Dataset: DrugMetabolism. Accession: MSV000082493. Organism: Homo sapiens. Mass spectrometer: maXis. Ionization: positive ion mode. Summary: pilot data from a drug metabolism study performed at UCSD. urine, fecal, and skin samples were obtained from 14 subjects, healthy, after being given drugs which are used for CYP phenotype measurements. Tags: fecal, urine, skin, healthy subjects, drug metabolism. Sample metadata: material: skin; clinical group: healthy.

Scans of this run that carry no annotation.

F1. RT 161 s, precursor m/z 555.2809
#ProductMz|Rel. Int.
85.023|1
121.068|1
181.051|2
183.140|1
193.086|1
193.121|1
211.141|1
229.145|4
247.126|1
247.153|4
265.102|1
267.157|1
281.126|1
293.155|1
295.158|1
297.168|2
309.123|1
311.140|1
313.162|2
323.189|1
337.104|4
337.169|1
338.107|1
537.265|1
552.166|1
553.216|1
553.324|1
555.283|100

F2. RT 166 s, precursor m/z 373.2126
#ProductMz|Rel. Int.
85.024|4
89.056|7
109.098|17
119.085|5
123.078|7
133.085|11
133.099|12
134.104|3
135.114|22
136.121|3
137.094|9
144.073|6
149.134|5
151.109|4
153.129|4
166.089|10
175.148|16
176.150|4
177.109|4
188.102|6
191.143|15
193.158|47
194.166|3
209.151|7
210.157|5
211.169|100
212.172|14
221.138|3

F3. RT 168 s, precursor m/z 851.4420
#ProductMz|Rel. Int.
135.116|5
175.148|5
193.158|11
211.169|100
212.173|16
373.224|22
374.226|6

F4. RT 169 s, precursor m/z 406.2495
#ProductMz|Rel. Int.
80.051|11
87.040|7
89.055|76
102.064|22
107.068|9
111.071|6
124.078|18
131.067|4
133.084|100
146.093|12
155.097|37
168.107|3
175.099|5
177.111|51
178.115|6
181.126|3
199.123|19
211.093|7
217.083|4
219.098|5
221.139|14
233.128|4
265.160|7
268.100|5
369.169|4
391.215|5
395.726|5
404.173|5

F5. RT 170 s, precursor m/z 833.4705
#ProductMz|Rel. Int.
89.057|1
151.035|1
181.046|3
191.109|1
210.080|1
297.186|1
313.099|1
354.194|1
393.908|1
395.214|1
439.195|1
497.172|1
500.179|1
625.373|1
655.394|1
737.299|1
739.968|1
740.409|1
753.973|1
779.145|1
787.717|1
800.462|1
801.782|1
829.504|2
830.531|1
831.227|4
831.458|1
833.471|100

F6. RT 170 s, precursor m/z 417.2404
#ProductMz|Rel. Int.
89.057|54
122.061|12
133.085|81
144.076|100
155.067|10
161.062|12
166.089|60
167.070|79
168.078|10
177.113|42
188.103|44
193.088|28
199.123|10
200.099|10
207.065|11
210.117|26
223.133|11
228.079|10
232.129|10
241.131|12
245.072|15
247.114|10
263.084|15
265.108|12
401.156|56
402.165|22
415.100|10
415.161|15

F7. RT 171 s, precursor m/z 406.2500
#ProductMz|Rel. Int.
81.030|44
81.066|47
89.057|100
113.058|44
121.065|44
131.050|63
133.085|59
146.092|42
170.085|45
181.047|58
182.076|40
182.975|44
185.080|56
193.081|67
198.090|51
201.116|40
209.143|44
219.121|40
229.073|59
240.094|45
251.086|52
253.043|64
293.176|52
326.153|58
333.249|47
350.155|49
389.185|55
404.200|48

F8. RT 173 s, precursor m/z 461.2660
#ProductMz|Rel. Int.
80.051|8
89.057|100
90.063|6
133.083|97
144.074|67
165.128|7
166.088|56
177.109|43
188.103|35
193.093|7
210.118|29
217.107|12
221.137|22
232.128|20
243.153|11
249.120|8
254.137|10
259.084|7
265.142|10
273.720|8
283.169|7
295.212|8
309.188|7
405.174|7
450.276|8
459.168|11
459.248|10
461.263|21

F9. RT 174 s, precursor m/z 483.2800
#ProductMz|Rel. Int.
89.057|86
107.066|9
133.084|100
144.074|69
145.079|8
155.097|19
166.089|82
177.111|69
178.119|14
188.103|91
199.124|12
210.118|62
211.120|8
219.123|9
221.138|42
232.129|29
237.122|7
239.149|8
243.152|11
254.150|10
265.145|9
283.150|19
307.154|8
421.264|8
423.247|11
480.244|23
481.243|25
481.270|24

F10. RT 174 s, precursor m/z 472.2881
#ProductMz|Rel. Int.
80.049|8
87.040|9
89.056|71
102.065|16
124.078|13
131.057|5
133.084|100
144.081|5
146.092|11
155.097|39
166.088|11
168.105|7
177.111|51
178.117|7
199.124|9
221.136|17
243.151|15
279.140|6
283.154|6
297.147|8
309.189|5
327.201|5
461.264|5
461.770|5
469.199|6
469.249|14
469.748|14
470.253|6

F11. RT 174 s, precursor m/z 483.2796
#ProductMz|Rel. Int.
89.057|66
102.063|7
117.089|6
133.083|100
134.080|6
144.076|64
155.100|14
166.088|83
177.112|51
178.111|8
188.103|62
199.124|10
210.115|28
221.139|21
225.149|10
232.131|38
254.145|20
276.160|17
283.153|18
307.188|6
309.185|9
325.095|6
465.247|8
467.272|6
480.220|7
480.748|8
480.800|8
481.272|30

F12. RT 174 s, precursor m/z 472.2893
#ProductMz|Rel. Int.
80.050|22
87.041|10
89.056|65
102.062|24
107.068|7
111.070|13
124.078|14
133.084|100
142.088|9
146.092|11
155.098|43
164.103|7
168.105|17
177.111|59
199.122|15
207.104|6
221.139|14
239.155|7
263.119|10
283.153|9
334.111|7
353.201|7
379.185|6
391.220|7
411.223|7
469.242|12
469.276|30
470.302|8

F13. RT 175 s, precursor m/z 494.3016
#ProductMz|Rel. Int.
80.050|12
87.040|7
89.057|55
102.065|24
123.039|5
124.077|18
133.084|100
142.089|7
146.091|5
151.045|6
155.098|32
166.085|5
168.110|9
177.112|48
199.127|29
211.096|5
221.137|25
233.078|24
234.083|6
243.152|10
267.055|9
281.138|11
283.152|52
303.028|8
483.268|5
491.267|11
491.762|5
492.770|6

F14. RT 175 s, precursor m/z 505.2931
#ProductMz|Rel. Int.
89.057|83
131.064|15
133.084|100
144.076|56
146.093|16
149.061|18
155.098|18
166.088|89
168.108|15
177.112|76
188.103|71
210.115|28
221.136|37
232.130|16
233.080|31
267.056|37
285.058|23
292.118|16
293.099|22
293.141|28
293.176|20
295.049|66
295.153|21
297.170|19
311.084|16
313.058|86
459.127|22
505.297|22

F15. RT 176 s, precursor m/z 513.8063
#ProductMz|Rel. Int.
89.056|10
109.099|10
119.084|8
127.036|5
133.086|12
133.098|10
135.116|18
137.094|7
145.046|6
149.130|8
163.059|7
166.089|10
175.146|7
177.113|6
181.050|5
188.100|5
191.142|16
193.158|31
209.154|6
210.115|5
211.169|100
212.170|9
233.077|7
303.120|4
305.135|6
307.159|5
505.298|5
512.254|9

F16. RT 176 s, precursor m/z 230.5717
#ProductMz|Rel. Int.
100.988|3
105.030|100
106.034|12
145.015|6
147.985|2
149.058|29
150.061|20
160.989|9
163.027|14
179.001|23
179.028|2
180.004|6
181.036|9
197.012|30
198.017|4
207.054|27
208.056|3
212.098|5
215.023|31
223.025|3
225.064|14

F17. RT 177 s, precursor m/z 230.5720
#ProductMz|Rel. Int.
105.030|100
106.034|25
107.092|3
137.012|2
145.016|10
147.979|2
148.988|2
149.060|21
150.063|26
160.991|22
161.993|4
163.027|34
179.002|33
180.004|7
181.041|8
189.111|3
196.075|3
197.011|34
198.010|3
207.053|22
208.059|4
212.064|2
215.023|44
225.066|20

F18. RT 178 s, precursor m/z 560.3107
#ProductMz|Rel. Int.
89.056|3
133.083|11
144.075|3
155.097|1
166.090|4
177.113|3
188.100|3
199.124|1
221.139|2
233.075|2
254.143|3
276.155|1
287.688|1
331.128|1
347.153|2
347.192|1
349.162|3
351.179|10
353.140|1
365.028|2
503.320|1
549.321|3
549.818|3
550.325|1
557.298|3
557.810|6
558.302|2
560.310|100

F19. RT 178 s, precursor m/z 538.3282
#ProductMz|Rel. Int.
87.041|28
89.056|85
124.078|33
133.085|69
134.086|12
146.092|14
155.097|43
177.111|100
188.106|18
197.116|9
199.120|15
211.097|14
221.140|23
230.068|19
233.076|14
243.153|10
251.122|9
265.168|14
269.112|10
309.180|18
325.159|19
327.206|11
331.151|12
395.197|13
477.243|58
478.240|15
535.288|35
536.309|11

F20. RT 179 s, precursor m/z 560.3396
#ProductMz|Rel. Int.
87.039|14
89.055|87
102.065|35
117.089|13
124.078|27
131.070|8
133.084|100
146.092|24
155.100|26
177.111|99
178.110|12
199.124|25
221.139|55
233.082|13
243.152|9
265.167|23
293.149|9
335.179|12
337.104|27
349.169|20
349.193|11
350.199|8
351.176|62
351.209|17
352.178|9
549.807|9
557.814|16
557.829|18

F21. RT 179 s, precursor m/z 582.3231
#ProductMz|Rel. Int.
89.057|2
133.083|7
144.075|2
175.094|2
177.110|4
181.054|2
188.103|5
189.103|1
199.126|2
210.117|2
217.100|1
221.141|2
232.129|3
233.083|2
237.141|1
267.153|3
331.177|2
337.107|2
351.184|2
351.216|2
421.154|2
571.338|3
571.828|1
572.345|2
579.311|6
579.827|6
580.339|4
582.324|100

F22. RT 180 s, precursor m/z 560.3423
#ProductMz|Rel. Int.
87.041|26
89.056|79
102.066|8
124.078|11
133.085|100
155.097|34
177.113|84
178.111|10
199.124|25
200.127|8
221.141|44
232.131|16
233.081|9
235.094|16
283.170|9
287.184|8
305.135|8
309.193|13
333.174|8
337.103|46
347.151|12
347.189|8
349.169|19
351.177|58
352.181|10
447.220|9
557.828|13
558.306|13

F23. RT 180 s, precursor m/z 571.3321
#ProductMz|Rel. Int.
89.056|50
133.083|60
134.092|14
144.075|26
155.099|24
166.087|19
177.112|63
178.114|12
184.074|44
188.103|34
210.113|41
221.138|25
232.130|21
254.145|32
285.076|12
337.105|17
361.177|12
363.175|18
364.172|9
365.135|100
365.190|10
366.136|14
405.190|10
552.318|15
560.837|10
568.312|18
569.315|29
571.329|16

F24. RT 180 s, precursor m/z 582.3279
#ProductMz|Rel. Int.
80.050|3
87.039|9
89.057|21
91.071|4
111.070|3
124.079|7
133.084|36
146.107|2
155.096|11
164.105|3
168.103|4
177.112|28
178.112|3
199.123|7
221.139|10
243.150|5
265.170|5
276.154|4
277.147|3
287.175|3
351.177|4
571.332|3
571.836|3
579.308|7
579.341|5
579.830|10
580.354|6
582.323|100

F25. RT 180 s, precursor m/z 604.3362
#ProductMz|Rel. Int.
89.056|12
124.077|5
133.085|11
144.075|2
149.094|2
155.095|2
166.088|8
175.101|3
177.111|16
199.127|4
210.117|3
221.136|4
232.135|2
243.146|3
254.137|2
262.125|2
265.167|7
276.156|3
335.180|2
353.217|3
391.203|2
393.195|2
593.357|6
593.842|5
601.329|7
601.864|7
602.350|6
604.338|100

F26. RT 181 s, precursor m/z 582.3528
#ProductMz|Rel. Int.
80.051|17
87.041|11
89.056|100
102.063|15
111.066|12
133.085|95
137.056|11
146.093|12
155.096|66
164.102|18
177.113|49
199.125|34
221.138|16
243.155|40
254.144|14
267.157|23
287.181|14
309.193|15
337.105|19
351.176|17
371.112|13
373.162|10
425.109|10
473.229|11
571.341|12
579.320|35
579.813|11
580.305|21

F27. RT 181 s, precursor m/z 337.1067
#ProductMz|Rel. Int.
83.076|2
115.080|1
135.079|1
139.073|2
141.092|1
143.063|1
149.057|2
167.105|2
169.080|2
178.096|2
190.051|2
202.101|1
205.125|2
207.062|1
221.070|2
227.103|2
230.068|3
235.058|1
236.124|2
249.027|1
285.066|2
286.100|2
317.173|3
321.170|2
335.117|1
335.148|5
335.185|67
337.104|100

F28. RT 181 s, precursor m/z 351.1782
#ProductMz|Rel. Int.
121.022|3
125.092|3
133.087|3
143.106|3
152.077|3
162.113|3
169.082|3
177.122|4
185.089|3
189.051|3
192.110|3
201.076|3
217.194|3
234.160|3
235.096|33
236.098|7
249.114|4
251.127|4
269.148|3
277.108|6
291.157|4
292.076|4
293.128|4
297.109|3
333.199|3
349.163|18
349.199|32
351.180|100

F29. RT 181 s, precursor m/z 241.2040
#ProductMz|Rel. Int.
81.066|4
84.078|2
95.083|1
99.034|1
105.029|1
123.115|20
124.118|1
135.125|1
140.141|3
141.144|1
150.058|1
159.078|1
164.115|1
167.077|1
171.049|1
173.095|1
173.135|1
181.127|1
183.143|1
185.125|1
186.994|1
191.143|1
194.056|1
194.083|1
222.149|1
223.129|1
223.165|1
241.204|100

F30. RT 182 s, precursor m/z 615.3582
#ProductMz|Rel. Int.
87.041|54
89.054|84
117.091|34
133.084|75
144.082|27
166.089|23
175.098|35
177.109|100
210.117|45
221.136|44
232.129|23
241.140|23
254.148|71
276.159|23
277.101|67
283.171|54
305.136|30
349.180|40
365.217|26
371.102|21
391.179|32
417.149|23
439.317|23
612.337|42
612.876|21
613.235|38
613.350|65
615.356|45
